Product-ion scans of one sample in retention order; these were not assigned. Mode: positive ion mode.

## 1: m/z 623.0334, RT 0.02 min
#m/e Height
289.946 11
311.949 7
331.954 12
351.961 8
393.972 26
413.977 17
415.974 15
455.983 22
475.993 25
477.990 46
540.006 100
541.006 14
558.015 36
623.032 91

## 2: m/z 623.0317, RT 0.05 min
#m/e Height
287.947 7
289.943 10
331.955 12
351.959 9
393.970 22
413.979 12
415.972 15
455.987 20
475.996 22
477.991 43
540.006 99
541.004 11
558.019 35
623.031 100

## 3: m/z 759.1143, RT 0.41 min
#m/e Height
121.068 44
138.090 7
140.071 6
622.029 100
623.040 16

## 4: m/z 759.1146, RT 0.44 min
#m/e Height
121.046 10
121.068 25
138.099 8
140.065 6
622.030 100
623.026 17

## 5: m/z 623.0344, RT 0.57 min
#m/e Height
289.944 8
331.953 15
351.960 14
393.971 23
413.975 13
415.976 14
455.985 16
457.982 10
475.995 23
477.994 40
540.006 97
541.004 12
558.017 33
623.031 100

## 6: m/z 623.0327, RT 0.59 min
#m/e Height
289.946 9
331.953 10
351.958 7
393.970 26
413.974 15
415.971 13
455.988 22
457.981 7
475.991 19
477.988 41
540.007 100
541.007 9
558.017 29
623.033 75

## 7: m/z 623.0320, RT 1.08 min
#m/e Height
289.946 8
331.954 15
351.962 11
353.961 7
393.971 24
413.980 15
415.973 14
455.990 21
475.992 25
477.989 40
540.007 100
541.007 13
558.015 37
623.032 93

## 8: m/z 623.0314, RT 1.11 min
#m/e Height
289.947 7
331.955 16
351.956 10
353.955 6
393.967 26
413.977 18
415.972 12
455.987 22
475.995 25
477.987 43
540.006 100
541.009 11
558.020 37
623.031 80

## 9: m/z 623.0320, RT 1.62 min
#m/e Height
331.952 14
351.961 8
353.956 8
393.970 28
413.975 19
415.974 13
455.984 24
457.982 10
475.993 22
477.989 43
540.004 100
541.008 13
558.016 40
623.032 99

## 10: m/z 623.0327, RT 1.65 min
#m/e Height
289.943 9
331.951 18
351.962 14
393.970 26
413.976 22
415.975 17
455.988 24
457.982 10
475.992 26
477.989 43
540.005 100
541.007 11
558.014 40
623.033 91

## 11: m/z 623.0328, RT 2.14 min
#m/e Height
269.937 8
289.945 11
331.955 15
351.961 13
393.971 27
413.978 20
415.972 17
455.988 24
475.994 28
477.991 41
540.008 100
541.007 13
558.020 37
623.030 91

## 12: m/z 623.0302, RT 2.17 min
#m/e Height
289.945 9
291.936 7
331.955 15
351.960 9
393.972 29
413.980 14
415.968 17
455.988 20
475.992 23
477.988 43
540.006 100
541.009 14
558.016 34
623.032 87

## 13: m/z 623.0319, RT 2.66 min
#m/e Height
289.947 7
331.954 14
393.968 25
413.975 15
415.971 13
455.990 19
457.976 9
475.990 22
477.989 48
478.987 7
540.007 100
541.008 12
558.016 35
623.033 88

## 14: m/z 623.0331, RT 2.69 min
#m/e Height
289.944 7
331.954 13
351.959 14
353.950 6
393.971 25
413.977 15
415.972 15
455.985 19
475.994 26
477.992 42
540.006 100
541.012 9
558.017 38
623.028 79

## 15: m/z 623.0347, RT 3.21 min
#m/e Height
289.944 11
331.955 15
351.960 10
393.968 28
413.975 23
415.973 16
455.987 27
457.984 8
475.993 25
477.989 49
540.005 100
541.009 13
558.018 40
623.030 92

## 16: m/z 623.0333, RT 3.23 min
#m/e Height
289.943 9
331.956 12
351.963 8
393.970 26
413.978 18
415.972 14
455.989 19
457.985 7
475.992 24
477.989 39
540.006 100
541.007 15
558.018 35
623.035 85

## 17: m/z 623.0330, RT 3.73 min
#m/e Height
289.944 12
331.958 12
351.962 13
393.973 35
413.979 23
415.972 16
455.987 26
457.979 7
475.993 21
477.991 46
540.006 100
541.009 18
558.017 36
623.034 90

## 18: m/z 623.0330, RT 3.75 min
#m/e Height
289.945 11
331.950 12
351.958 11
353.956 8
393.971 28
413.976 16
415.972 15
455.986 25
475.991 22
477.991 40
540.007 100
541.009 15
558.016 32
623.033 90

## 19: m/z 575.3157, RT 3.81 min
#m/e Height
194.102 2
233.145 2
234.147 2
235.147 2
337.210 2
339.219 2
375.176 2
449.316 3
450.303 36
451.250 2
451.299 10
452.314 3
516.183 2
575.316 100

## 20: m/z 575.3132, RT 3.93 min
#m/e Height
159.115 4
208.064 4
213.169 4
241.157 4
255.209 4
283.241 4
319.230 4
337.262 3
353.252 9
450.299 23
451.276 5
451.310 9
462.260 4
575.314 100

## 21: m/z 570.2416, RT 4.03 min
#m/e Height
127.090 8
137.099 8
148.015 8
171.124 7
184.075 20
279.090 8
282.128 7
472.361 8
487.140 7
500.241 16
518.244 11
552.173 9
552.216 13
570.241 100

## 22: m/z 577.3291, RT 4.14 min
#m/e Height
171.119 3
196.136 4
199.143 4
209.094 4
209.134 3
225.163 3
236.167 4
253.159 4
337.257 3
377.262 3
452.311 24
453.325 10
499.416 6
577.328 100

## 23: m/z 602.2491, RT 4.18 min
#m/e Height
148.006 89
150.000 5
215.129 10
361.255 9
465.284 5
486.263 100
487.202 8
487.250 18
487.275 26
488.266 18
504.270 21
505.265 8
599.303 5
599.350 5

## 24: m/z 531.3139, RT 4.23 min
#m/e Height
126.023 17
159.120 11
208.069 14
209.129 11
213.162 8
227.146 28
319.239 21
337.253 54
338.249 14
462.268 100
463.270 32
480.280 11
500.217 11
531.316 10

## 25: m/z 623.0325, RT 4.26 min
#m/e Height
289.946 7
331.953 14
351.959 8
393.970 22
413.977 15
415.972 15
455.987 18
457.984 7
475.992 24
477.989 38
540.005 100
541.007 10
558.018 31
623.033 89

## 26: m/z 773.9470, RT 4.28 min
#m/e Height
319.243 5
337.252 21
338.256 6
462.266 100
463.270 31
464.269 9
480.276 57
481.281 17
482.277 6
498.287 28
499.290 9
516.297 10

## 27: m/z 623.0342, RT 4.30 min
#m/e Height
289.943 8
331.954 12
351.958 9
393.970 24
413.978 17
415.970 16
455.988 23
457.980 8
475.995 26
477.991 42
540.006 100
541.012 15
558.016 36
623.032 95

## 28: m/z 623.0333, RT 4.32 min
#m/e Height
289.943 7
331.952 12
351.962 10
393.970 22
413.976 17
415.969 14
455.987 20
457.983 7
475.993 22
477.988 37
540.005 100
541.008 13
558.014 34
623.031 94

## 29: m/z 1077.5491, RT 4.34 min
#m/e Height
337.256 12
462.265 100
463.271 32
464.233 7
464.276 12
480.280 40
481.277 17
498.287 25
516.266 7
516.304 13
538.286 14
539.277 8
560.263 37
561.268 10

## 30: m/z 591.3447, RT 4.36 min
#m/e Height
159.124 5
184.078 17
208.067 6
217.163 11
421.330 5
466.332 29
467.327 8
512.373 51
513.381 7
554.238 5
560.260 8
570.224 5
572.257 18
591.350 100

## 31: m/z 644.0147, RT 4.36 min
#m/e Height
145.069 6
148.007 7
300.245 6
502.229 8
503.233 6
520.114 7
520.235 8
521.255 8
554.246 100
555.243 37
556.248 7
572.254 40
573.260 12
603.318 9

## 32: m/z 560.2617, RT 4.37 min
#m/e Height
105.074 7
126.026 19
159.123 8
184.049 6
187.129 7
188.109 6
208.069 7
337.261 9
338.239 6
339.268 7
464.282 10
524.230 6
558.242 9
560.266 100

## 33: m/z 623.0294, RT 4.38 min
#m/e Height
331.954 12
351.960 11
393.970 24
395.968 8
413.980 16
415.974 18
455.986 20
457.985 8
475.993 24
477.989 43
540.006 100
541.008 14
558.018 36
623.032 89

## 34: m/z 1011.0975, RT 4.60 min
#m/e Height
464.281 100
465.286 33
466.284 10
482.293 40
483.299 13
500.301 17
501.310 6
504.274 10
522.285 84
523.287 25
524.284 9
999.604 9
1000.605 5

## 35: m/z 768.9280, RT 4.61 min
#m/e Height
339.266 6
464.282 100
465.285 26
466.284 9
482.297 7
502.225 6
522.288 11

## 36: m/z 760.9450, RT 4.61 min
#m/e Height
339.265 6
464.281 100
465.285 35
466.287 10
482.292 11
486.263 25
487.268 8
500.301 5
504.273 25
505.282 9
522.287 62
523.287 20
524.289 6

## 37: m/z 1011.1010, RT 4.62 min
#m/e Height
464.283 100
465.285 24
466.280 9
482.293 42
483.295 10
500.299 13
501.309 5
504.273 9
522.286 83
523.290 22
524.292 8
999.612 6
1000.614 5

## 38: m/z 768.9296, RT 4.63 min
#m/e Height
201.166 4
339.265 8
464.281 100
465.287 27
466.283 9
482.296 6
502.222 5
504.271 5
522.288 10

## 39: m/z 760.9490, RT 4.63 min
#m/e Height
339.266 5
464.282 100
465.287 29
466.282 10
482.293 12
483.293 5
486.263 25
487.263 6
504.276 31
505.278 6
522.287 62
523.291 18
524.284 6

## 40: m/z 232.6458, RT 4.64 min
#m/e Height
105.075 15
107.091 9
108.015 18
119.087 13
126.025 100
131.088 13
145.104 17
147.121 14
157.102 9
159.121 20
161.137 12
173.136 14
175.151 9
201.164 9

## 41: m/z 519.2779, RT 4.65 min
#m/e Height
148.007 42
175.149 8
201.167 13
208.064 12
215.180 15
339.268 21
464.282 100
465.286 30
466.284 10
486.263 68
502.230 44
503.233 12
504.242 10
504.275 16

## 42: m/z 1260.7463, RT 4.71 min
#m/e Height
464.220 11
464.284 100
465.289 28
482.294 55
483.295 15
500.306 43
522.285 65
523.296 17
999.599 29
1000.608 31
1001.600 15
1021.591 25
1022.558 10
1022.605 14

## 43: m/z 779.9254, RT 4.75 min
#m/e Height
126.024 7
464.276 100
465.275 30
466.290 13
482.290 15
486.265 12
487.265 7
504.251 16
504.305 8
522.278 39
523.276 12
538.255 11
544.238 10
544.272 23

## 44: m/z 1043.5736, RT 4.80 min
#m/e Height
444.294 10
464.278 20
465.276 14
486.275 20
504.248 17
504.290 14
522.246 17
522.286 41
523.195 11
523.288 19
524.291 13
540.346 12
544.266 100
545.277 37

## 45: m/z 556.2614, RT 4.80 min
#m/e Height
126.025 98
145.104 36
159.117 35
187.150 36
201.166 64
213.163 41
236.060 46
255.212 53
397.307 36
475.337 37
502.292 35
504.313 100
505.316 35
522.321 63

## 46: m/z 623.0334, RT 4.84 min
#m/e Height
331.954 14
351.959 8
393.970 26
413.977 14
415.974 14
455.987 24
457.986 8
475.994 27
477.988 41
478.979 6
540.006 100
541.012 14
558.018 31
623.032 85

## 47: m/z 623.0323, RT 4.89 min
#m/e Height
289.943 7
331.954 11
351.960 9
393.969 20
413.972 14
415.974 14
455.987 19
457.988 6
475.993 24
477.987 38
540.007 90
541.008 12
558.017 38
623.032 100

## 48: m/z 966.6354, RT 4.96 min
#m/e Height
236.060 8
255.214 4
379.291 7
380.292 5
502.293 13
503.303 5
504.319 26
505.312 12
520.300 9
522.326 100
523.328 31
524.324 15
540.335 22
541.330 7

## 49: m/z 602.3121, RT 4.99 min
#m/e Height
162.020 4
164.022 6
184.071 12
226.019 13
341.291 5
544.263 5
548.265 5
556.265 6
566.255 6
566.302 6
567.275 7
599.285 4
600.299 23
602.310 100

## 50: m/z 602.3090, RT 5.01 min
#m/e Height
104.070 5
107.091 6
149.139 5
164.022 5
169.990 7
173.108 5
184.071 12
195.969 8
226.000 7
298.040 7
566.302 5
597.283 6
600.292 100
602.309 77

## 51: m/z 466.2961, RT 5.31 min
#m/e Height
109.104 9
126.025 31
133.099 9
135.120 12
149.136 19
163.151 11
184.076 100
185.081 9
189.163 11
213.164 14
215.181 9
323.276 12
341.284 14
466.296 13

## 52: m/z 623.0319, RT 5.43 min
#m/e Height
287.946 10
331.954 10
351.961 10
353.954 9
393.970 24
413.971 17
415.970 17
455.989 19
475.994 24
477.986 42
540.005 100
541.006 16
558.016 33
623.033 100

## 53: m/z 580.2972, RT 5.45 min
#m/e Height
142.926 5
184.070 24
185.070 6
241.198 5
463.291 5
538.218 7
539.261 7
544.272 21
559.247 5
562.287 18
564.344 5
578.218 9
578.276 19
580.294 100

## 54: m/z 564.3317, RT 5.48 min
#m/e Height
142.944 27
148.007 100
149.009 9
184.074 36
367.173 7
442.329 7
528.213 10
528.317 91
529.317 32
530.294 7
546.336 9
561.282 16
562.269 11
562.302 11

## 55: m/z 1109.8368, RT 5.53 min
#m/e Height
385.270 65
386.273 16
403.280 100
404.285 27
426.296 7
747.553 13
748.557 8

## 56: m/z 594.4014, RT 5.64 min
#m/e Height
184.070 12
184.102 6
202.109 100
203.104 11
220.117 16

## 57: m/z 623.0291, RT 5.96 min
#m/e Height
184.072 9
329.961 9
331.956 13
393.974 24
413.980 20
415.964 15
455.983 20
457.980 8
475.993 24
477.986 36
540.006 100
540.999 16
558.012 27
623.031 95

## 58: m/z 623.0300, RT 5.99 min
#m/e Height
184.077 9
289.941 9
331.957 16
351.960 11
393.965 23
413.976 12
415.975 12
455.988 18
475.996 31
477.987 37
540.006 100
541.016 12
558.018 28
623.033 94

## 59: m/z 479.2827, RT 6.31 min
#m/e Height
123.121 5
155.011 4
161.098 7
161.135 8
173.099 5
184.073 12
189.167 5
245.226 12
271.214 4
310.308 21
341.302 100
342.308 6
381.313 53
382.316 11

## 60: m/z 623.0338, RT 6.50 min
#m/e Height
184.075 52
331.947 14
333.944 10
351.960 11
393.968 29
413.975 14
415.974 16
455.988 24
457.988 9
475.996 31
477.990 34
540.004 100
558.018 32
623.031 91

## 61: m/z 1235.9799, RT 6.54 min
#m/e Height
427.317 100
428.320 28
429.326 4
445.329 18
446.336 5

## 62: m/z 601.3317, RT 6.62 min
#m/e Height
135.002 7
155.012 13
161.069 6
173.024 9
184.077 53
261.040 6
341.302 100
342.270 8
342.307 28
343.308 8
365.184 5
389.301 6
553.237 8
554.240 6

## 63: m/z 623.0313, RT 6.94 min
#m/e Height
184.073 10
289.944 10
331.953 12
351.961 10
353.951 10
393.967 23
413.976 18
415.966 12
455.987 24
475.989 24
477.988 40
540.003 100
558.018 38
623.035 74

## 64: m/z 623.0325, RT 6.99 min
#m/e Height
125.993 7
289.948 7
331.943 8
351.962 8
393.965 16
413.974 13
415.971 12
455.987 22
475.989 18
477.989 32
540.004 100
541.015 8
558.019 31
623.035 67

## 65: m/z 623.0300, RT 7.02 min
#m/e Height
184.071 10
292.921 10
331.955 15
351.964 13
393.970 38
413.975 17
415.971 19
455.985 20
475.996 26
477.992 41
540.004 100
541.009 20
558.010 48
623.034 96

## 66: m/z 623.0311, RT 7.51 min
#m/e Height
184.077 27
289.945 10
291.937 11
331.954 18
393.969 30
413.978 17
415.969 21
455.993 23
475.996 33
477.988 49
540.002 100
541.016 18
558.017 41
623.029 96

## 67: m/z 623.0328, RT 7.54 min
#m/e Height
184.076 19
289.945 15
331.950 16
351.959 16
393.968 30
413.979 17
415.971 16
455.989 25
475.994 23
477.986 48
540.008 100
541.015 13
558.019 37
623.031 95

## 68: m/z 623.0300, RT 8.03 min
#m/e Height
184.077 11
289.942 11
331.950 12
351.961 20
393.967 27
413.973 15
415.971 17
455.989 17
475.995 16
477.989 40
539.917 14
540.004 100
558.018 34
623.033 97

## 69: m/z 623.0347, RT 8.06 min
#m/e Height
287.950 8
289.941 12
291.936 8
351.960 11
393.957 21
413.980 9
415.975 15
455.983 16
475.994 20
477.986 40
540.007 77
541.007 14
558.014 25
623.033 100

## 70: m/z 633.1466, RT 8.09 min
#m/e Height
184.075 5
224.078 4
225.046 6
228.044 3
285.015 2
300.046 4
300.069 4
301.065 3
355.071 3
357.073 3
359.072 3
361.018 3
373.084 2
633.147 100

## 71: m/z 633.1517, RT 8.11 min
#m/e Height
184.078 8
223.060 5
299.047 3
300.072 2
301.056 3
355.033 3
355.076 5
357.057 3
359.025 2
362.009 3
362.042 2
373.086 2
375.096 2
633.152 100

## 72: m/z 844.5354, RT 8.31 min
#m/e Height
125.000 7
146.985 11
184.075 100
185.081 13
186.080 5
208.004 5
661.453 12
661.486 14
663.502 7
785.477 9
786.485 7

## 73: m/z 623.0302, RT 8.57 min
#m/e Height
289.944 10
290.930 13
331.954 12
393.966 26
413.983 22
415.970 24
455.989 16
457.983 11
475.996 34
477.984 53
540.005 100
541.001 11
558.016 43
623.030 97

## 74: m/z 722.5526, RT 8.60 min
#m/e Height
125.004 1
184.077 16
185.076 1
202.996 1
203.050 1
226.948 1
282.278 1
346.799 1
519.420 1
541.405 1
541.428 2
542.478 1
665.379 2
722.550 100

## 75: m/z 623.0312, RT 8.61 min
#m/e Height
125.994 11
331.954 19
351.962 13
393.967 27
413.988 23
415.975 21
455.990 30
457.986 17
475.993 28
477.991 37
540.005 100
541.010 11
558.021 38
623.031 81

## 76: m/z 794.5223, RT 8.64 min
#m/e Height
184.075 100
185.080 10
611.459 16
612.469 6
613.475 10
723.557 6
735.451 5

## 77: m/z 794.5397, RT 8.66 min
#m/e Height
146.984 5
184.073 100
185.079 8
186.077 5
611.463 11
612.472 7
613.474 11
737.458 4

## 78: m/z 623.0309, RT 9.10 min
#m/e Height
226.955 13
331.952 18
351.959 19
353.955 10
393.974 27
413.970 20
415.969 32
455.991 21
475.998 23
477.991 44
540.004 100
541.003 10
558.018 32
623.034 97

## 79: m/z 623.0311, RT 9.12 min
#m/e Height
331.958 17
351.957 17
393.973 37
395.970 13
413.965 24
415.970 19
455.980 28
475.984 20
477.992 51
540.007 88
541.018 16
557.970 15
558.017 28
623.030 100

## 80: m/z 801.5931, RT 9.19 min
#m/e Height
146.985 7
164.919 5
167.050 5
184.075 100
185.074 6
232.900 8
503.326 9
549.250 8
616.481 5
621.491 8
623.519 5
784.573 7
799.532 5
799.587 6

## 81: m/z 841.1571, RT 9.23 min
#m/e Height
184.065 5
216.921 3
225.053 4
226.950 8
233.171 3
265.948 3
300.881 3
318.917 3
362.936 3
401.144 3
467.171 2
707.645 3
837.716 5
841.157 100

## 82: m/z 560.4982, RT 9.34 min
#m/e Height
158.968 12
161.126 4
162.043 9
173.012 4
176.069 6
218.921 4
480.372 4
560.497 100

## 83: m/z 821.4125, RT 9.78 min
#m/e Height
135.011 8
158.965 13
184.068 11
192.004 10
216.927 20
226.956 22
243.933 8
270.972 8
282.286 8
615.483 7
641.598 8
685.435 100
686.439 54
687.447 8

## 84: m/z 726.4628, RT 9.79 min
#m/e Height
685.431 100
686.436 47
687.442 12

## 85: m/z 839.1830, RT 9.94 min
#m/e Height
135.006 7
158.958 9
223.057 10
225.056 12
226.955 50
227.965 9
298.098 8
299.034 7
355.060 12
356.070 15
357.075 13
362.014 9
362.910 21
839.176 100

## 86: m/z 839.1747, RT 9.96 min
#m/e Height
223.059 5
224.070 5
226.953 30
270.972 5
294.926 5
299.026 5
299.068 13
356.060 6
357.079 8
362.921 10
372.080 5
374.096 7
430.917 8
839.184 100

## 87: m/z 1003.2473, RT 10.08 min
#m/e Height
223.060 5
226.956 11
284.999 5
299.064 9
355.075 16
356.068 11
357.068 11
359.029 8
360.008 8
371.101 7
372.098 12
374.053 8
1001.694 5
1003.246 100

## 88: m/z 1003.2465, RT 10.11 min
#m/e Height
226.944 18
299.065 30
301.065 11
355.074 17
356.054 10
359.027 17
360.020 8
371.067 7
372.102 9
373.099 11
394.885 8
429.090 8
447.116 8
1003.241 100

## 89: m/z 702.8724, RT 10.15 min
#m/e Height
158.970 29
175.043 6
200.935 6
200.960 11
226.954 100
251.015 6
294.925 7
298.014 8
318.960 7
325.205 6
362.925 13
430.889 6
430.924 12
449.288 7

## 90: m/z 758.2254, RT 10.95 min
#m/e Height
167.059 61
225.046 29
226.954 19
239.095 62
240.096 23
281.051 15
299.060 100
300.052 29
301.062 20
355.069 27
359.024 44
360.026 18
415.029 24
429.092 15

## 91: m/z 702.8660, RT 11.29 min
#m/e Height
158.967 25
197.123 5
226.874 4
226.952 100
228.955 6
294.938 10
315.989 4
316.930 5
362.927 7

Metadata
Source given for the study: animalia
Mass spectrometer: maXis
Preparation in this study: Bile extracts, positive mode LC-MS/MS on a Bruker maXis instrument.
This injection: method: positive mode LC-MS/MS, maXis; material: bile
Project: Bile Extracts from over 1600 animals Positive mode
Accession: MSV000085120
